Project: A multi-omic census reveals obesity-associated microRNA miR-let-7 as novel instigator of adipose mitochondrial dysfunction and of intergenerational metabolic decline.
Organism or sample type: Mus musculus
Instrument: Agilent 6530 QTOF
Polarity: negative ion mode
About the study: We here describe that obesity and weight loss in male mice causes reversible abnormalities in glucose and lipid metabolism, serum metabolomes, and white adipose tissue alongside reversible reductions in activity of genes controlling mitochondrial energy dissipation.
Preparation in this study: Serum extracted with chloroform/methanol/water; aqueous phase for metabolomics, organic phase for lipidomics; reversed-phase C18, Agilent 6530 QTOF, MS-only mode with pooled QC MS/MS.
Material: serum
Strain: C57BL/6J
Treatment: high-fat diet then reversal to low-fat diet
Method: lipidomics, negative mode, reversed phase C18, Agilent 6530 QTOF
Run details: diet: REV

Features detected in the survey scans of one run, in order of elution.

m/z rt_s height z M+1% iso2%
619.417 191 1.1e3 - - -
335.037 191 1.1e3 - - -
805.478 191 1.1e3 - - -
431.241 192 2.6e3 - - -
989.487 192 2.0e3 1 49 -
277.189 192 1.6e3 - - -
775.495 192 1.5e3 - - -
345.262 192 1.3e3 - - -
624.389 192 1.3e3 - - -
644.365 192 1.3e3 - - -
730.503 192 1.2e3 - - -
495.368 192 2.9e3 1 34 -
780.542 192 2.8e3 1 48 -
543.234 192 2.6e3 - - -
765.467 192 2.1e3 - - -
443.247 192 1.3e3 - - -
457.211 192 1.2e3 - - -
803.469 192 1.1e3 1 70 -
1135.732 193 3.1e3 1 63 32
421.213 193 3.1e3 1 39 -
448.236 193 3.0e3 - - -
727.493 193 2.4e3 1 61 -
291.199 193 2.0e3 - - -
1351.945 193 1.9e3 1 90 47
781.535 193 1.8e3 - - -
1269.948 193 1.7e3 1 69 40
949.726 193 1.4e3 1 62 -
725.451 193 1.4e3 - - -
619.411 193 1.4e3 - - -
280.980 193 1.3e3 - - -
847.479 193 1.2e3 - - -
317.227 193 1.2e3 - - -
901.477 193 1.1e3 - - -
683.463 193 3.3e3 1 60 37
341.203 193 2.7e3 - - -
601.458 193 2.4e3 - - -
557.272 193 2.2e3 1 34 -
503.219 193 2.1e3 - - -
670.481 193 2.0e3 - - -
1211.719 193 1.9e3 1 87 -
1193.958 193 1.9e3 1 77 -
1217.735 193 1.7e3 1 67 -
1275.962 193 1.6e3 1 79 43
883.707 193 1.6e3 - - -
146.971 193 1.4e3 - - -
530.245 193 1.2e3 - - -
352.209 193 1.2e3 - - -
752.488 193 1.2e3 - - -
809.498 193 1.2e3 1 71 59
819.465 193 1.2e3 - - -
643.443 193 1.1e3 - - -
705.381 193 1.1e3 - - -
475.265 194 3.3e3 1 32 -
623.379 194 2.9e3 - - -
505.269 194 2.7e3 1 35 -
609.482 194 2.7e3 1 51 -
461.360 194 2.6e3 1 28 -
581.231 194 2.4e3 - - -
469.258 194 1.9e3 - - -
995.503 194 1.7e3 - - -
388.258 194 1.6e3 - - -
585.218 194 1.3e3 - - -
319.228 194 1.2e3 - - -
767.460 194 1.1e3 1 56 -
766.468 194 1.1e3 - - -
691.479 194 2.3e3 - - -
503.213 194 2.0e3 - - -
721.459 194 1.5e3 1 46 -
454.120 195 1.9e3 - - -
625.238 195 1.3e3 - - -
679.417 195 1.2e3 - - -
679.234 195 1.2e3 - - -
685.450 195 1.2e3 - - -
349.237 195 3.5e3 1 24 -
361.239 195 1.6e3 - - -
513.245 195 1.4e3 - - -
791.493 195 1.2e3 1 64 -
996.508 195 1.2e3 - - -
647.417 196 2.2e3 - - -
1071.485 196 1.2e3 - - -
691.264 196 3.3e3 1 38 -
449.362 196 1.4e3 - - -
597.383 197 2.0e3 - - -
773.267 197 1.6e3 - - -
358.998 197 1.5e3 - - -
321.002 197 1.2e3 - - -
335.034 197 1.2e3 - - -
655.433 197 1.1e3 - - -
849.252 197 1.5e3 1 53 -
352.212 198 1.1e3 - - -
280.237 198 1.8e3 - - -
501.245 198 1.2e3 - - -
473.360 198 1.2e3 - - -
403.122 198 1.2e3 - - -
101.005 199 2.1e3 - - -
632.454 199 1.9e3 - - -
239.094 199 1.7e3 - - -
437.270 199 2.1e3 1 31 -
536.387 199 1.7e3 - - -
155.029 199 1.3e3 - - -
388.031 199 1.2e3 - - -
300.009 199 1.2e3 - - -
849.537 199 1.2e3 1 69 -
544.385 200 2.5e3 - - -
277.187 200 2.1e3 - - -
155.003 200 1.6e3 - - -
747.475 200 1.2e3 - - -
101.002 200 2.1e3 - - -
790.564 201 2.2e3 - - -
374.997 201 1.3e3 - - -
195.086 201 1.2e3 - - -
673.449 201 1.1e3 - - -
731.474 201 1.8e3 1 51 -
311.173 201 1.6e3 - - -
608.427 201 1.2e3 - - -
233.029 202 1.3e3 - - -
351.251 202 3.0e3 - - -
642.438 202 2.4e3 1 46 32
433.256 202 1.1e3 - - -
495.271 203 2.5e3 1 27 -
672.450 203 2.4e3 - - -
671.449 203 1.9e3 - - -
747.467 203 1.4e3 1 63 -
577.271 203 1.1e3 - - -
614.445 204 1.9e3 - - -
171.101 205 1.3e3 - - -
335.035 205 1.2e3 - - -
234.977 205 1.2e3 - - -
239.097 206 2.5e3 - - -
390.283 206 1.3e3 - - -
638.440 207 2.9e3 1 40 19
423.150 207 1.6e3 - - -
373.011 207 1.5e3 - - -
335.218 207 1.5e3 - - -
223.141 208 1.5e3 - - -
300.012 208 1.2e3 - - -
309.270 209 1.4e3 - - -
621.435 209 1.2e3 1 46 -
475.213 210 1.3e3 - - -
195.085 210 1.3e3 - - -
202.031 210 1.3e3 - - -
527.264 210 1.2e3 - - -
687.459 210 1.9e3 1 54 -
225.013 210 1.5e3 - - -
309.277 210 1.2e3 - - -
130.945 211 1.6e3 - - -
664.453 211 1.4e3 1 67 -
155.004 211 1.7e3 - - -
374.994 211 1.6e3 - - -
684.890 211 1.4e3 2 90 -
158.939 211 1.2e3 - - -
703.446 212 1.5e3 1 46 -
335.221 212 1.1e3 - - -
659.433 213 2.4e3 - - -
598.449 213 1.3e3 1 62 -
738.457 213 2.1e3 1 48 -
710.428 213 1.9e3 - - -
377.266 213 1.7e3 - - -
576.714 213 1.2e3 - - -
639.422 213 1.2e3 - - -
639.412 214 1.6e3 - - -
820.461 214 1.1e3 - - -
627.427 215 2.0e3 - - -
277.187 215 1.6e3 - - -
101.001 215 1.6e3 - - -
267.233 215 1.3e3 - - -
158.939 215 1.2e3 - - -
849.569 215 1.2e3 - - -
628.457 216 2.2e3 1 36 -
113.990 216 1.9e3 - - -
138.021 216 1.5e3 - - -
325.183 216 1.2e3 - - -
978.518 216 1.2e3 1 64 -
648.484 217 1.3e3 - - -
389.291 218 2.3e3 - - -
606.464 219 2.9e3 - - -
701.482 219 2.1e3 1 36 -
239.097 220 2.5e3 - - -
101.004 221 2.0e3 - - -
423.312 221 1.9e3 1 34 -
677.434 222 2.0e3 1 58 -
358.994 222 1.4e3 - - -
905.623 222 1.3e3 1 64 -
300.011 222 1.3e3 - - -
792.544 222 2.2e3 1 52 -
381.238 223 2.7e3 - - -
155.002 223 1.5e3 - - -
463.245 223 1.4e3 - - -
466.308 223 1.2e3 - - -
687.262 223 3.1e3 1 33 -
605.260 223 3.1e3 1 34 -
753.523 223 2.8e3 1 52 -
835.527 223 1.7e3 1 53 -
341.224 223 1.6e3 - - -
379.255 223 1.4e3 - - -
311.168 223 1.3e3 - - -
433.256 223 1.2e3 - - -
693.279 224 2.7e3 1 37 -
351.251 224 2.2e3 - - -
395.278 224 2.1e3 - - -
